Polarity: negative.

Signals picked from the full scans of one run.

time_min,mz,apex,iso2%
15.35,859.620,2.1e1,-
15.35,234.821,1.7e1,-
15.36,569.402,2.7e1,-
15.36,164.836,1.7e1,-
15.36,887.652,5.1e1,-
15.36,886.671,3.4e1,-
15.36,480.369,3.1e1,-
15.36,113.928,1.9e1,-
15.36,996.555,1.7e1,-
15.36,249.146,1.5e1,-
15.37,485.288,5.6e1,-
15.37,1027.544,4.7e1,-
15.37,425.270,2.9e1,-
15.38,294.183,2.0e1,-
15.39,199.849,4.4e1,-
15.39,917.671,3.7e1,-
15.40,479.364,6.1e1,-
15.40,628.448,5.3e1,-
15.40,905.678,5.2e1,-
15.40,685.512,3.1e1,-
15.40,1035.543,1.3e1,-
15.40,561.525,1.2e1,-
15.41,496.105,2.7e1,-
15.42,170.833,8.7e1,-
15.42,931.644,3.0e1,-
15.42,138.872,2.2e1,-
15.42,875.687,1.9e1,-
15.42,127.870,1.6e1,-
15.42,683.515,9.2e1,-
15.42,684.506,4.3e1,-
15.42,698.522,2.7e1,-
15.42,495.111,2.5e1,-
15.42,1003.546,2.2e1,-
15.43,1028.535,6.8e1,-
15.43,465.338,6.1e1,-
15.43,955.589,3.5e1,-
15.43,496.105,2.7e1,-
15.43,101.931,2.7e1,-
15.43,456.130,1.4e1,-
15.44,118.900,2.4e1,-
15.44,754.318,1.9e1,-
15.45,628.436,5.8e1,-
15.45,765.606,3.4e1,-
15.45,495.350,2.3e1,-
15.45,871.624,1.5e1,-
15.46,996.610,2.2e1,-
15.46,264.167,1.6e1,-
15.47,134.892,8.6e1,-
15.47,172.832,7.7e1,-
15.47,199.802,2.7e1,-
15.47,114.934,2.5e1,-
15.47,999.561,2.5e1,-
15.47,998.629,2.0e1,-
15.47,671.478,1.9e1,-
15.47,873.674,7.4e1,-
15.47,991.559,3.7e1,-
15.47,125.928,2.9e1,-
15.47,164.834,2.2e1,-
15.47,919.680,1.5e1,-
15.48,325.182,4.4e1,-
15.48,481.331,4.3e1,-
15.48,943.664,2.8e1,-
15.48,918.651,2.1e1,-
15.48,144.925,2.1e1,-
15.48,803.529,1.9e1,-
15.48,913.633,1.5e1,-
15.49,572.432,5.9e1,-
15.49,1029.554,4.7e1,-
15.49,668.496,2.5e1,-
15.49,875.658,1.9e1,-
15.49,176.835,1.6e1,-
15.49,249.148,1.4e1,-
15.49,687.479,1.3e1,-
15.50,889.664,1.9e1,-
15.50,349.237,1.8e1,-
15.50,712.493,1.5e1,-
15.50,643.440,1.4e1,-
15.51,485.287,5.8e1,-
15.51,923.652,3.5e1,-
15.51,527.436,1.7e1,-
15.52,954.587,3.7e1,-
15.52,407.262,3.3e1,-
15.52,996.575,3.1e1,-
15.52,992.552,2.9e1,-
15.52,1062.511,2.0e1,-
15.52,1035.511,1.7e1,-
15.53,683.519,8.7e1,-
15.53,888.663,4.5e1,-
15.53,915.660,4.1e1,-
15.53,483.347,4.1e1,-
15.53,467.319,4.1e1,-
15.53,479.365,3.4e1,-
15.53,711.580,2.9e1,-
15.53,930.683,2.8e1,-
15.53,1000.572,2.2e1,-
15.53,216.854,2.1e1,-
15.53,944.699,2.1e1,-
15.53,810.395,1.8e1,-
15.53,125.875,1.6e1,-
15.54,886.663,6.3e1,-
15.54,958.603,3.5e1,-
15.55,845.618,7.0e1,-
15.55,929.651,4.4e1,-
15.55,955.580,4.2e1,-
15.55,993.576,3.2e1,-
15.55,713.177,2.3e1,-
15.55,847.611,2.3e1,-
15.56,956.600,3.3e1,-
15.56,132.869,1.8e1,-
15.56,801.578,1.7e1,-
15.57,325.186,4.9e1,-
15.57,1065.501,2.7e1,-
15.57,493.121,2.3e1,-
15.57,153.868,1.7e1,-
15.58,831.618,6.9e1,-
15.58,219.844,3.3e1,-
15.58,808.390,2.0e1,-
15.58,241.794,1.7e1,-
15.58,451.334,5.6e1,-
15.58,136.890,4.2e1,-
15.58,918.669,2.7e1,-
15.58,482.333,1.7e1,-
15.58,712.564,1.6e1,-
15.58,118.901,1.2e1,-
15.59,627.433,5.7e1,-
15.59,992.554,4.3e1,-
15.59,959.599,3.7e1,-
15.59,113.925,2.7e1,-
15.59,719.549,2.3e1,-
15.59,221.844,2.0e1,-
15.60,134.894,8.8e1,-
15.60,481.341,4.8e1,-
15.60,144.920,2.4e1,-
15.60,1002.586,2.4e1,-
15.60,127.871,1.5e1,-
15.61,955.590,5.1e1,-
15.61,437.335,3.8e1,-
15.61,199.856,3.5e1,-
15.61,495.113,3.3e1,-
15.61,766.608,3.3e1,-
15.61,713.169,2.4e1,-
15.61,714.505,2.0e1,-
15.62,200.850,3.1e1,-
15.62,1063.524,2.6e1,-
15.62,125.931,2.6e1,-
15.62,208.833,1.8e1,-
15.62,663.504,1.5e1,-
15.63,381.276,9.2e1,-
15.63,886.677,4.5e1,-
15.63,923.651,4.3e1,-
15.63,483.340,3.0e1,-
15.63,805.582,2.9e1,-
15.63,997.603,2.6e1,-
15.63,101.936,2.0e1,-
15.64,200.856,3.9e1,-
15.64,875.686,3.8e1,-
15.64,848.590,1.3e1,-
15.64,325.180,4.3e1,-
15.64,425.271,4.1e1,-
15.64,493.108,3.0e1,-
15.64,817.595,2.5e1,-
15.64,458.132,1.3e1,-
15.65,846.607,6.2e1,-
15.65,918.673,3.3e1,-
15.66,467.324,4.8e1,-
15.66,670.515,3.2e1,-
15.66,956.587,3.0e1,-
15.66,208.823,2.2e1,-
15.67,925.653,3.1e1,-
15.67,1039.530,2.7e1,-
15.67,930.649,2.7e1,-
15.67,1041.559,2.5e1,-
15.67,1002.602,2.4e1,-
15.67,719.531,2.3e1,-
15.67,456.126,1.7e1,-
15.68,923.640,5.5e1,-
15.68,1065.503,2.4e1,-
15.69,485.284,5.4e1,-
15.69,219.840,3.1e1,-
15.69,889.660,2.5e1,-
15.69,479.332,2.3e1,-
15.69,468.322,2.1e1,-
15.69,123.903,1.5e1,-
15.69,996.596,4.0e1,-
15.69,496.101,3.8e1,-
15.69,1040.538,2.5e1,-
15.70,957.577,5.2e1,-
15.70,993.578,4.5e1,-
15.70,199.852,3.5e1,-
15.70,1063.501,2.7e1,-
15.70,144.923,2.6e1,-
15.70,395.264,2.5e1,-
15.70,1000.556,2.4e1,-
15.70,221.836,2.4e1,-
15.70,985.618,1.6e1,-
15.71,293.180,5.9e1,-
15.71,998.573,2.0e1,-
15.71,668.515,1.8e1,-
15.72,572.436,7.3e1,-
15.72,905.685,7.0e1,-
